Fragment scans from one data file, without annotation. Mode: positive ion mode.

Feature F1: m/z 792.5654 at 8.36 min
101.063; 32%
102.068; 39%
103.078; 31%
105.056; 29%
110.037; 26%
117.093; 41%
125.063; 26%
129.099; 43%
131.105; 23%
133.085; 38%
133.087; 100%
133.089; 34%
133.091; 21%
134.092; 24%
155.104; 37%
171.099; 42%
175.097; 25%
177.102; 43%
177.113; 26%
177.117; 26%
211.146; 28%
217.147; 29%
256.826; 51%
279.183; 22%
311.212; 27%
337.216; 33%
516.287; 46%
589.380; 44%
632.408; 23%
749.262; 17%
761.226; 39%
769.278; 23%
780.535; 25%
792.559; 19%
792.568; 27%
792.572; 14%

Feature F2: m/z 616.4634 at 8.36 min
111.119; 9%
133.087; 9%
133.089; 9%
133.091; 9%
177.117; 10%
265.166; 1%
309.199; 9%
353.217; 9%
379.325; 12%
535.003; 10%
575.029; 6%
599.424; 7%
599.428; 5%
599.432; 12%
599.436; 6%
599.440; 28%
599.444; 6%
599.467; 7%
600.435; 4%
614.412; 8%
616.459; 14%
616.463; 37%
616.467; 100%
616.471; 47%

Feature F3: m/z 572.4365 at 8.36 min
117.091; 21%
133.103; 29%
327.208; 12%
415.251; 38%
416.263; 28%
439.211; 21%
460.011; 27%
479.042; 13%
502.074; 12%
554.264; 6%
554.290; 15%
555.410; 100%
556.413; 16%
556.416; 9%
556.428; 7%
572.428; 23%
572.432; 28%
572.436; 79%
572.439; 93%
572.443; 34%

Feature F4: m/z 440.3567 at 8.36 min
133.087; 21%
133.089; 17%
177.117; 7%
183.176; 7%
185.188; 7%
186.196; 6%
196.130; 7%
222.144; 7%
229.214; 13%
229.219; 11%
229.221; 9%
229.226; 8%
265.166; 9%
273.250; 10%
274.249; 6%
283.173; 13%
283.176; 14%
283.179; 25%
283.181; 15%
283.189; 7%
284.187; 6%
346.319; 6%
381.313; 6%
399.117; 7%
400.147; 8%
423.328; 23%
423.331; 43%
423.334; 100%
423.338; 65%
423.370; 12%
424.333; 16%
424.336; 21%
424.340; 11%
424.349; 9%
440.357; 13%
440.361; 16%

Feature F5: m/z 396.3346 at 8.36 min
99.118; 8%
117.091; 17%
118.095; 12%
133.087; 20%
133.091; 16%
134.090; 1%
151.100; 9%
177.115; 5%
185.192; 10%
195.128; 7%
207.119; 6%
221.137; 8%
221.144; 10%
229.219; 20%
239.152; 47%
240.158; 3%
244.114; 5%
273.245; 10%
335.281; 9%
357.148; 6%
365.251; 7%
378.971; 3%
379.303; 29%
379.309; 100%
380.313; 20%
396.334; 2%

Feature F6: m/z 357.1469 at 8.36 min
123.084; 7%
357.145; 29%
357.148; 100%
357.151; 74%

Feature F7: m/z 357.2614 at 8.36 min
136.121; 11%
159.079; 15%
209.084; 8%
305.161; 7%
305.216; 12%
357.262; 100%

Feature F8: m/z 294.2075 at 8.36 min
105.070; 16%
113.072; 8%
119.050; 8%
121.064; 12%
121.066; 13%
121.068; 11%
129.069; 14%
133.103; 16%
141.072; 11%
143.085; 11%
145.105; 5%
146.074; 16%
149.024; 8%
149.026; 11%
165.060; 18%
201.172; 24%
203.104; 19%
203.109; 20%
203.111; 13%
203.116; 11%
204.114; 9%
220.966; 2%
221.119; 89%
221.121; 100%
221.130; 16%
221.189; 11%
221.241; 2%
222.125; 16%
234.205; 10%
239.165; 10%
252.875; 4%
253.144; 9%
266.155; 9%
277.222; 12%
294.208; 10%
294.211; 20%

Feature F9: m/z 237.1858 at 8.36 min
95.053; 2%
96.059; 2%
97.031; 2%
109.030; 3%
111.048; 2%
124.054; 16%
125.056; 3%
125.059; 2%
137.061; 13%
138.066; 2%
151.080; 4%
166.064; 2%
237.189; 100%

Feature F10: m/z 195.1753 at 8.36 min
96.062; 15%
97.065; 55%
106.051; 3%
109.063; 21%
111.079; 33%
112.084; 17%
121.106; 16%
195.173; 48%
195.179; 100%

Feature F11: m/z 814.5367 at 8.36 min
99.044; 12%
99.082; 16%
101.061; 31%
102.069; 19%
103.075; 27%
103.076; 36%
103.078; 31%
109.076; 22%
110.039; 14%
129.092; 19%
129.096; 26%
131.066; 19%
131.091; 17%
133.085; 31%
133.087; 62%
133.089; 100%
133.091; 23%
147.103; 16%
147.105; 31%
177.115; 17%
177.117; 23%
279.183; 14%
363.239; 12%
381.933; 14%
420.961; 14%
438.794; 12%
459.276; 13%
549.379; 14%
595.735; 14%
649.438; 11%
665.953; 12%
812.552; 41%
812.561; 28%
812.885; 27%
812.890; 36%
814.549; 15%

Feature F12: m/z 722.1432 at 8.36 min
100.076; 27%
101.082; 27%
101.098; 38%
103.076; 49%
109.075; 61%
124.082; 28%
129.094; 33%
133.091; 81%
134.092; 37%
166.081; 29%
264.181; 28%
327.817; 28%
339.210; 28%
372.926; 39%
409.766; 37%
431.042; 30%
458.798; 27%
553.829; 26%
563.319; 33%
572.387; 31%
582.709; 26%
633.434; 29%
634.731; 35%
654.611; 26%
719.823; 45%
719.831; 67%
720.005; 36%
720.136; 30%
720.158; 100%
720.162; 42%
720.166; 46%
720.175; 32%
720.484; 34%
720.493; 37%
720.501; 41%
722.148; 26%

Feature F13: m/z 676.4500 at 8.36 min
101.060; 19%
102.069; 20%
109.080; 14%
129.094; 13%
131.107; 14%
133.087; 89%
133.089; 100%
134.092; 13%
177.113; 15%
177.115; 26%
191.132; 16%
204.139; 21%
205.143; 16%
220.152; 23%
264.181; 16%
290.178; 13%
306.186; 15%
309.199; 14%
311.201; 13%
313.667; 14%
328.226; 14%
352.908; 15%
354.230; 13%
358.254; 13%
361.975; 17%
383.763; 13%
386.256; 17%
392.268; 17%
406.019; 17%
411.284; 15%
431.098; 15%
444.033; 17%
463.475; 15%
516.366; 15%
669.423; 18%
670.196; 16%

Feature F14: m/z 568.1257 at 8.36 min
103.078; 48%
116.083; 25%
129.094; 43%
131.093; 41%
133.087; 26%
133.089; 100%
133.091; 25%
153.105; 21%
177.113; 41%
177.115; 21%
177.117; 22%
278.204; 21%
289.847; 23%
292.190; 22%
296.838; 25%
301.825; 21%
302.184; 28%
320.958; 26%
322.891; 37%
322.894; 24%
323.192; 24%
324.885; 23%
337.228; 24%
337.718; 20%
338.904; 24%
358.221; 21%
368.917; 21%
371.724; 21%
386.055; 28%
392.008; 20%
402.924; 23%
413.662; 22%
428.262; 21%
457.307; 20%
520.338; 22%
559.612; 26%

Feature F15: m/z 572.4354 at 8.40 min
133.087; 20%
135.104; 26%
177.115; 14%
406.230; 15%
435.203; 13%
460.035; 18%
542.283; 7%
555.410; 21%
555.418; 83%
555.429; 17%
556.413; 22%
558.099; 11%
572.436; 100%

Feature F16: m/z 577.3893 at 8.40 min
151.078; 22%
309.197; 19%
491.027; 13%
499.054; 11%
536.166; 4%
549.053; 17%
577.392; 100%
577.396; 32%

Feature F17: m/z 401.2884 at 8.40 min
95.088; 6%
107.051; 10%
107.053; 10%
119.083; 14%
133.107; 6%
136.923; 16%
167.074; 8%
176.073; 9%
189.094; 15%
189.096; 7%
189.103; 18%
200.082; 18%
218.093; 10%
231.100; 23%
249.115; 22%
277.111; 11%
313.186; 10%
323.184; 9%
332.183; 15%
349.243; 16%
360.411; 2%
368.314; 16%
384.058; 10%
401.286; 29%
401.289; 100%
401.292; 43%

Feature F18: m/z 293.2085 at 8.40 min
95.019; 26%
109.098; 24%
109.101; 35%
121.029; 39%
121.066; 31%
123.086; 31%
147.084; 25%
149.022; 45%
149.026; 100%
161.100; 34%
167.086; 40%
171.118; 27%
182.047; 12%
219.170; 38%
221.119; 36%
251.172; 24%
251.202; 15%
254.183; 25%
276.204; 21%
277.185; 27%
293.209; 41%
293.212; 56%

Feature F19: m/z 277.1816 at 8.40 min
95.048; 37%
95.050; 37%
105.070; 23%
109.029; 36%
110.039; 37%
110.069; 39%
111.039; 43%
117.067; 50%
121.068; 31%
123.046; 19%
125.059; 63%
126.954; 29%
137.063; 53%
139.070; 41%
144.098; 23%
160.093; 28%
166.060; 38%
175.114; 31%
193.125; 47%
193.129; 34%
193.182; 5%
221.119; 25%
221.121; 100%
222.125; 15%
223.770; 5%
259.173; 28%
277.182; 53%
277.185; 25%

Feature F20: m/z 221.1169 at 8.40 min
95.050; 34%
103.055; 19%
103.058; 30%
109.029; 32%
109.030; 20%
109.032; 10%
111.046; 34%
119.092; 24%
123.082; 17%
125.063; 12%
133.065; 19%
137.059; 18%
137.061; 22%
137.063; 15%
143.074; 20%
145.067; 12%
149.102; 9%
150.068; 13%
151.113; 7%
151.115; 31%
152.117; 19%
159.083; 16%
160.093; 13%
165.056; 55%
165.058; 28%
165.060; 13%
166.052; 10%
166.060; 15%
175.112; 11%
193.123; 20%
193.125; 61%
194.123; 9%
194.127; 19%
206.099; 12%
221.114; 21%
221.119; 100%

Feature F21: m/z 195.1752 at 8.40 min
97.066; 66%
97.068; 44%
105.072; 30%
107.087; 31%
109.100; 29%
118.068; 45%
119.085; 7%
151.150; 52%
178.172; 26%
195.173; 29%
195.175; 69%
195.177; 100%
195.179; 28%

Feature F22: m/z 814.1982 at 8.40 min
101.060; 23%
101.061; 22%
102.069; 25%
103.076; 31%
103.078; 31%
103.079; 15%
109.075; 12%
116.086; 21%
117.093; 15%
124.077; 20%
129.094; 20%
131.087; 12%
133.085; 35%
133.087; 41%
133.089; 100%
133.091; 20%
133.092; 27%
147.103; 29%
157.090; 13%
164.097; 13%
177.115; 22%
177.117; 12%
396.256; 14%
406.940; 13%
450.939; 21%
485.810; 14%
501.263; 12%
511.844; 12%
572.390; 12%
666.430; 18%
684.459; 15%
759.805; 13%
812.543; 13%
812.557; 18%
812.561; 18%
812.566; 15%

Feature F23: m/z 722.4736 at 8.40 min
101.060; 47%
101.061; 63%
102.068; 51%
103.078; 60%
113.062; 45%
124.082; 49%
131.091; 100%
133.087; 65%
133.089; 91%
138.096; 57%
147.103; 72%
157.029; 49%
157.088; 50%
259.151; 52%
278.188; 54%
316.722; 51%
340.883; 57%
343.909; 48%
366.245; 53%
398.271; 66%
405.265; 46%
406.277; 60%
421.954; 59%
432.885; 65%
446.300; 60%
471.792; 54%
474.322; 56%
499.337; 52%
549.679; 47%
557.352; 46%
579.045; 52%
707.197; 47%
712.452; 66%
715.154; 53%
717.471; 52%
718.200; 51%

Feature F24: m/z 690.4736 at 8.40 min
101.061; 23%
116.086; 35%
129.099; 27%
131.075; 46%
133.087; 100%
133.089; 79%
147.105; 24%
176.126; 24%
273.172; 23%
278.201; 23%
319.191; 24%
322.179; 30%
322.738; 23%
367.923; 28%
378.909; 26%
381.927; 29%
390.939; 30%
425.301; 29%
430.288; 32%
431.298; 24%
456.527; 28%
465.324; 24%
467.686; 35%
480.994; 26%
489.373; 30%
515.461; 27%
534.104; 32%
538.517; 34%
643.764; 23%
660.788; 24%
685.137; 24%
685.472; 42%
686.784; 24%
686.789; 31%
686.793; 30%
688.471; 27%

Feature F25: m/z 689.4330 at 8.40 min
102.068; 54%
109.080; 41%
120.085; 39%
133.087; 100%
175.099; 45%
235.154; 49%
272.177; 61%
273.080; 61%
279.183; 77%
279.698; 43%
280.690; 40%
318.877; 43%
326.071; 39%
349.987; 49%
353.199; 85%
402.746; 37%
405.237; 76%
411.287; 54%
436.958; 66%
443.260; 38%
446.801; 42%
503.285; 61%
512.352; 52%
515.311; 43%
517.077; 42%
519.819; 46%
529.327; 58%
545.024; 53%
550.832; 39%
558.398; 49%
635.707; 36%
685.137; 47%
685.141; 51%
686.461; 40%
686.793; 36%

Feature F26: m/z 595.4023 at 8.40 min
101.061; 41%
103.076; 55%
109.076; 100%
116.059; 24%
124.084; 31%
133.087; 40%
133.089; 45%
138.092; 25%
153.103; 31%
153.105; 24%
177.113; 23%
219.144; 26%
234.827; 23%
244.838; 23%
260.837; 24%
263.827; 37%
271.195; 30%
274.181; 27%
293.195; 23%
314.692; 24%
328.899; 23%
329.191; 23%
329.217; 23%
331.875; 32%
350.209; 29%
351.017; 27%
371.252; 25%
376.744; 25%
378.055; 26%
379.768; 26%
386.760; 26%
404.779; 29%
454.277; 24%
504.587; 25%
548.831; 26%
589.388; 23%

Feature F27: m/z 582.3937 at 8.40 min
101.061; 39%
102.069; 26%
103.078; 59%
109.076; 61%
124.082; 36%
124.084; 27%
133.087; 52%
133.089; 100%
147.103; 25%
177.115; 22%
191.129; 23%
197.091; 22%
202.796; 21%
248.845; 26%
250.166; 21%
283.165; 24%
284.705; 23%
292.706; 25%
299.192; 21%
304.185; 23%
308.217; 24%
312.213; 22%
326.982; 22%
340.229; 21%
342.989; 21%
351.911; 20%
374.725; 21%
377.256; 20%
381.942; 20%
408.022; 23%
432.080; 22%
451.966; 20%
457.304; 20%
513.347; 23%
578.376; 23%
579.048; 20%

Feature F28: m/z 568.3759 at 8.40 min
103.076; 76%
103.079; 45%
129.092; 74%
133.080; 43%
133.089; 100%
191.123; 40%
191.132; 57%
208.123; 47%
233.137; 42%
236.163; 51%
259.176; 41%
269.154; 40%
286.686; 38%
293.174; 50%
295.207; 39%
296.193; 46%
304.204; 45%
313.854; 41%
332.229; 41%
341.218; 40%
346.228; 38%
352.875; 51%
352.985; 45%
353.232; 45%
357.982; 44%
378.233; 55%
387.008; 44%
401.786; 43%
412.268; 50%
422.275; 39%
436.965; 42%
453.261; 41%
457.097; 47%
461.276; 40%
464.308; 45%
515.013; 44%

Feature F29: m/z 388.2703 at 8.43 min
97.029; 24%
97.065; 25%
109.067; 29%
109.104; 22%
121.102; 32%
129.024; 24%
139.048; 32%
139.076; 19%
149.063; 33%
149.136; 15%
177.098; 13%
223.172; 30%
239.240; 13%
239.243; 33%
265.217; 28%
265.220; 33%
279.236; 22%
293.176; 31%
298.247; 20%
307.227; 32%
307.232; 15%
308.230; 22%
324.253; 90%
324.261; 17%
325.230; 34%
325.241; 100%
325.244; 67%
325.252; 15%
326.245; 33%
326.248; 29%
335.228; 19%
342.270; 13%
343.247; 22%
352.255; 53%
370.269; 25%
388.268; 13%

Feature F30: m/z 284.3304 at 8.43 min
284.329; 26%
284.331; 84%
284.334; 100%
284.337; 86%
284.342; 13%

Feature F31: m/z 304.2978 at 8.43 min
212.242; 46%
304.301; 100%

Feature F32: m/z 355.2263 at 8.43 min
98.983; 45%
98.986; 100%
106.038; 36%
143.015; 50%
160.994; 41%
199.073; 18%
199.075; 44%
199.077; 75%
204.144; 25%
213.141; 51%
254.151; 54%
255.139; 56%
271.107; 35%
273.221; 66%
315.183; 34%
316.160; 41%
322.247; 15%
338.270; 6%

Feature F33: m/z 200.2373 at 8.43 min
114.128; 4%
116.142; 3%
116.144; 6%
116.146; 5%
116.147; 5%
200.238; 95%
200.241; 100%

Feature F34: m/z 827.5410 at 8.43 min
99.118; 25%
102.068; 28%
102.069; 36%
103.076; 36%
109.078; 46%
109.080; 61%
118.051; 18%
124.084; 21%
127.077; 28%
129.092; 24%
131.089; 16%
133.087; 100%
133.089; 94%
135.091; 24%
138.099; 25%
146.097; 17%
147.101; 20%
147.105; 20%
169.032; 16%
177.117; 20%
190.119; 23%
193.116; 19%
213.146; 19%
219.161; 19%
293.867; 24%
353.232; 20%
387.267; 21%
517.861; 21%
521.326; 23%
541.345; 18%
549.501; 21%
686.296; 20%
809.496; 16%
809.505; 20%
809.510; 19%
809.514; 23%

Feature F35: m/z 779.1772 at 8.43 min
99.081; 35%
102.068; 36%
102.069; 22%
102.071; 23%
103.076; 27%
109.075; 30%
109.076; 21%
113.063; 24%
116.086; 25%
124.082; 24%
124.084; 41%
129.092; 22%
133.087; 26%
133.089; 100%
133.091; 26%
143.112; 23%
147.105; 21%
149.119; 26%
158.124; 23%
175.097; 21%
177.115; 29%
201.114; 29%
235.156; 29%
313.219; 27%
351.221; 28%
352.899; 34%
441.303; 28%
441.961; 25%
454.810; 22%
475.568; 28%
538.576; 25%
540.658; 35%
557.375; 24%
606.082; 22%
629.411; 24%
679.799; 29%

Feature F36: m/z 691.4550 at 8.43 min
101.061; 62%
102.068; 42%
102.069; 50%
103.078; 40%
109.076; 26%
116.086; 23%
117.093; 24%
124.084; 25%
129.094; 27%
131.089; 30%
131.091; 32%
133.087; 100%
133.089; 82%
138.099; 21%
144.077; 40%
168.109; 20%
177.113; 25%
177.115; 31%
177.117; 23%
271.703; 22%
289.863; 23%
300.174; 22%
332.229; 27%
356.844; 24%
361.002; 23%
365.734; 29%
379.239; 24%
383.237; 24%
394.019; 24%
425.092; 28%
426.785; 23%
447.810; 22%
501.086; 23%
524.318; 27%
591.027; 24%
640.941; 21%

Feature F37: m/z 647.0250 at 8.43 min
100.074; 22%
101.061; 64%
101.063; 48%
102.066; 23%
102.069; 31%
103.076; 32%
109.076; 28%
111.074; 44%
115.077; 20%
116.086; 27%
124.082; 31%
131.073; 25%
133.085; 26%
133.087; 100%
133.089; 35%
133.091; 24%
134.092; 34%
147.103; 22%
191.129; 31%
197.129; 22%
211.146; 27%
217.147; 19%
229.149; 21%
255.164; 39%
284.198; 21%
285.705; 19%
323.209; 24%
324.216; 20%
349.228; 20%
362.243; 25%
374.248; 24%
388.275; 20%
392.017; 25%
521.669; 24%
530.349; 21%
575.362; 20%

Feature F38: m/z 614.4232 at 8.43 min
103.075; 100%
103.076; 70%
124.082; 96%
177.110; 62%
204.155; 57%
235.831; 50%
289.191; 60%
307.712; 50%
314.202; 73%
335.718; 53%
338.733; 54%
342.249; 58%
357.922; 65%
360.894; 50%
361.747; 55%
392.997; 62%
393.768; 64%
397.257; 49%
397.288; 65%
398.253; 73%
402.667; 60%
408.785; 62%
412.275; 51%
419.921; 69%
424.278; 68%
425.287; 61%
428.929; 53%
431.889; 56%
470.718; 53%
479.311; 51%
486.569; 57%
501.578; 82%
521.817; 68%
578.030; 58%
606.397; 56%
610.166; 60%

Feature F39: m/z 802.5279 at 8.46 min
102.068; 75%
103.076; 37%
103.078; 41%
124.084; 39%
124.086; 40%
131.076; 40%
133.080; 43%
133.085; 39%
133.087; 69%
133.089; 100%
133.091; 33%
133.092; 55%
147.101; 37%
153.105; 55%
195.062; 33%
205.154; 28%
221.142; 30%
222.149; 28%
238.120; 35%
262.182; 53%
289.161; 29%
313.205; 37%
339.877; 44%
358.248; 58%
381.760; 31%
387.254; 45%
451.812; 38%
513.845; 29%
541.029; 50%
543.339; 27%
543.347; 39%
559.369; 27%
631.907; 31%
656.760; 39%
705.463; 30%
748.816; 51%

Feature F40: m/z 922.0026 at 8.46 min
138.079; 23%
344.225; 15%
585.409; 2%
865.422; 10%
896.902; 14%
922.006; 100%

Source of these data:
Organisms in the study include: Penicillium atramentosum, Vibrio cholerae O1 biovar El Tor
Acquired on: timsTOF fleX
Preparation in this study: LC-TIMS-MS/MS and MALDI-TIMS-qTOF imaging on a timsTOF fleX; samples at 1 mg/mL in methanol.
Sample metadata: method: timsTOF fleX
Data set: TIMSCONVERT Raw Data LC-TIMS-MS/MS MALDI-TIMS-qTOF-DD MAALDI-TIMS-qTOF-IMS
